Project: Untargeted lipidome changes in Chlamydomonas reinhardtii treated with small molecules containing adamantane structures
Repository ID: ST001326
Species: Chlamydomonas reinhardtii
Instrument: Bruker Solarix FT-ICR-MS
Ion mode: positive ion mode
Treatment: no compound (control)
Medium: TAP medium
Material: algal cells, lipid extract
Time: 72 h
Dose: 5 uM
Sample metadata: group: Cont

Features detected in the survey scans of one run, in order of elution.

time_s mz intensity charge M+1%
1467 756.047 1.7e6 - -
1468 252.175 8.5e6 3 62
1468 189.152 6.4e6 - -
1468 379.275 5.3e6 - -
1468 757.724 4.3e6 - -
1468 950.487 3.1e6 - -
1468 252.537 3.0e6 - -
1468 757.782 2.5e6 - -
1468 762.523 2.4e6 1 48
1468 174.307 2.3e6 - -
1468 378.733 2.2e6 - -
1468 1659.774 2.0e6 - -
1468 217.880 2.0e6 - -
1468 189.134 1.9e6 - -
1468 1516.078 1.8e6 - -
1468 936.067 1.8e6 - -
1469 741.489 8.2e6 1 24
1469 290.501 7.0e6 - -
1469 1932.261 5.1e6 - -
1469 1764.038 3.2e6 1 115
1469 1632.987 2.0e6 - -
1469 704.303 2.0e6 - -
1469 1293.061 2.4e6 1 101
1470 1598.011 5.4e6 - -
1470 756.240 3.8e6 - -
1470 352.233 2.7e6 2 46
1470 1486.069 2.5e6 - -
1470 1366.934 2.4e6 1 99
1470 370.254 1.7e6 - -
1471 1479.973 7.2e6 1 97
1471 217.899 4.5e6 - -
1471 740.345 4.3e6 1 40
1471 1496.020 4.0e6 - -
1471 1463.009 3.8e6 1 42
1471 951.562 3.8e6 1 28
1471 436.782 3.7e6 - -
1471 872.755 3.4e6 - -
1471 378.817 3.2e6 - -
1471 872.131 3.1e6 - -
1471 799.553 2.9e6 - -
1471 1459.636 2.5e6 1 103
1471 234.843 2.4e6 3 50
1471 290.492 2.3e6 3 52
1471 841.630 1.9e6 1 57
1471 766.506 1.7e6 - -
1471 436.231 8.4e6 - -
1471 352.259 6.9e6 2 42
1471 290.538 5.8e6 3 45
1471 252.217 2.4e6 - -
1472 814.616 7.2e6 - -
1472 1575.039 7.1e6 1 109
1472 756.670 6.5e6 - -
1472 290.834 5.4e6 - -
1472 435.838 5.4e6 - -
1472 871.826 4.6e6 1 46
1472 778.481 3.9e6 1 51
1472 370.232 3.6e6 2 47
1472 174.310 3.5e6 - -
1472 871.134 3.2e6 - -
1472 1498.033 2.3e6 - -
1472 1487.068 2.3e6 - -
1472 370.245 2.0e6 2 50
1472 762.587 1.9e6 1 57
1472 742.497 1.8e6 - -
1472 903.519 1.8e6 - -
1472 1626.547 1.8e6 - -
1472 898.533 1.8e6 - -
1473 252.198 3.1e6 3 55
1473 1444.007 1.8e6 1 96
1473 217.905 3.7e6 - -
1474 778.523 4.5e6 1 47
1474 378.808 3.3e6 - -
1474 762.565 2.1e6 - -
1475 798.552 5.8e6 - -
1475 174.316 4.0e6 - -
1475 290.869 3.0e6 - -
1475 352.270 3.7e6 2 50
1475 352.296 2.3e6 2 41
1475 1627.554 2.1e6 1 65
1476 798.574 5.5e6 1 56
1476 798.502 5.2e6 1 48
1476 778.546 3.7e6 1 65
1476 174.313 2.8e6 - -
1476 1746.966 2.6e6 - -
1476 726.516 2.0e6 - -
1477 1763.921 2.4e6 1 109
1477 1090.691 3.2e6 - -
1477 664.441 1.8e6 - -
1477 798.445 1.7e6 - -
1479 290.865 3.5e6 - -
1479 774.593 3.0e6 1 46
1479 1944.835 2.9e6 - -
1479 1536.953 2.8e6 - -
1479 871.876 2.1e6 - -
1479 716.509 1.8e6 - -
1479 435.830 5.4e6 2 30
1479 871.800 3.3e6 - -
1479 646.769 2.9e6 - -
1479 290.877 2.2e6 - -
1479 690.493 2.1e6 1 41
